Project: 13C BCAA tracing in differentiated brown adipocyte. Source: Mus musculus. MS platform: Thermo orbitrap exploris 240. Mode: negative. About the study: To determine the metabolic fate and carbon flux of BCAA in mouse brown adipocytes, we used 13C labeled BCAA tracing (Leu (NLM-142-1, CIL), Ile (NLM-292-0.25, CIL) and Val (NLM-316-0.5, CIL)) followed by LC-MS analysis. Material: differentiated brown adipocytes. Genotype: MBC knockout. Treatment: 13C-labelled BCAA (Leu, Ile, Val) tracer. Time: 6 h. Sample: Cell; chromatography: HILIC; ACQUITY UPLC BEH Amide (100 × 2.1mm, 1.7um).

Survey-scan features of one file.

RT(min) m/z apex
2.83 144.9674 5.3e5
2.83 262.0570 1.8e5
2.83 244.0407 1.3e5
2.83 416.0218 6.9e4
2.85 237.0617 4.3e5
2.85 269.0628 4.2e5
2.85 114.0197 3.5e5
2.85 244.9981 2.1e5
2.85 229.0204 1.8e5
2.85 204.9245 1.3e5
2.85 87.0182 1.2e5
2.85 202.0602 1.0e5
2.85 96.0091 7.8e4
2.86 283.1037 4.6e5
2.86 242.0438 4.4e5
2.86 279.0100 2.0e5
2.86 218.9887 1.0e5
2.86 187.0194 7.9e4
2.87 185.0223 2.1e5
2.87 133.0781 1.1e5
2.89 197.0317 8.7e5
2.89 151.0644 9.1e4
2.89 228.1606 8.3e4
2.89 184.9380 6.2e4
2.90 251.0151 1.5e5
2.90 418.0689 8.8e4
2.93 161.0455 1.2e5
2.94 307.0298 7.7e4
2.94 212.0412 6.8e4
2.94 190.9940 6.7e4
2.94 203.0324 6.5e4
2.96 258.0833 1.4e5
2.96 289.1018 9.2e4
2.96 165.0054 9.2e4
2.96 238.0934 8.9e4
2.97 177.0405 9.4e5
2.97 99.0088 4.1e5
2.97 282.0094 1.9e5
2.97 241.0930 1.5e5
2.97 72.0091 1.1e5
2.97 214.0292 8.5e4
2.97 149.0278 6.3e4
2.98 143.0714 1.8e5
2.98 166.0146 1.4e5
2.98 193.0256 7.3e4
2.98 198.0287 6.3e4
3.00 254.9612 1.6e5
3.00 279.0348 1.2e5
3.00 158.0611 1.2e5
3.00 239.9702 9.5e4
3.00 255.1148 6.9e4
3.01 76.0396 7.8e5
3.01 117.0194 6.8e5
3.01 320.0739 1.6e5
3.01 293.0549 1.3e5
3.01 173.0819 1.0e5
3.03 159.0299 7.0e5
3.03 257.0781 2.1e5
3.03 199.0381 2.0e5
3.03 332.1467 1.4e5
3.03 128.0176 1.0e5
3.03 288.0895 8.2e4
3.03 259.0437 8.2e4
3.03 75.0362 8.2e4
3.03 95.0251 6.9e4
3.04 177.0405 9.5e5
3.04 124.9914 8.3e5
3.04 223.0201 2.7e5
3.04 129.0194 2.5e5
3.04 106.0411 2.1e5
3.04 166.0145 1.5e5
3.04 365.1173 9.3e4
3.04 305.0234 8.8e4
3.05 122.0726 6.1e5
3.05 156.9909 3.5e5
3.05 117.0558 2.6e5
3.05 91.0400 1.9e5
3.05 281.0892 1.1e5
3.05 154.9474 1.1e5
3.05 113.9913 9.1e4
3.05 503.2071 8.8e4
3.07 287.0862 4.2e5
3.07 243.0962 1.7e5
3.07 169.0619 1.2e5
3.07 314.9280 1.1e5
3.07 156.0051 6.8e4
3.07 147.0299 6.6e4
3.08 135.0759 3.7e5
3.08 232.9248 2.1e5
3.08 300.0397 1.2e5
3.08 392.0895 1.2e5
3.08 309.1084 1.0e5
3.08 485.1602 9.5e4
3.08 234.9759 6.6e4
3.09 204.0666 3.6e5
3.09 190.0180 2.8e5
3.09 143.9915 2.1e5
3.09 389.1150 1.6e5
3.09 202.0266 1.2e5
3.09 267.1086 1.1e5
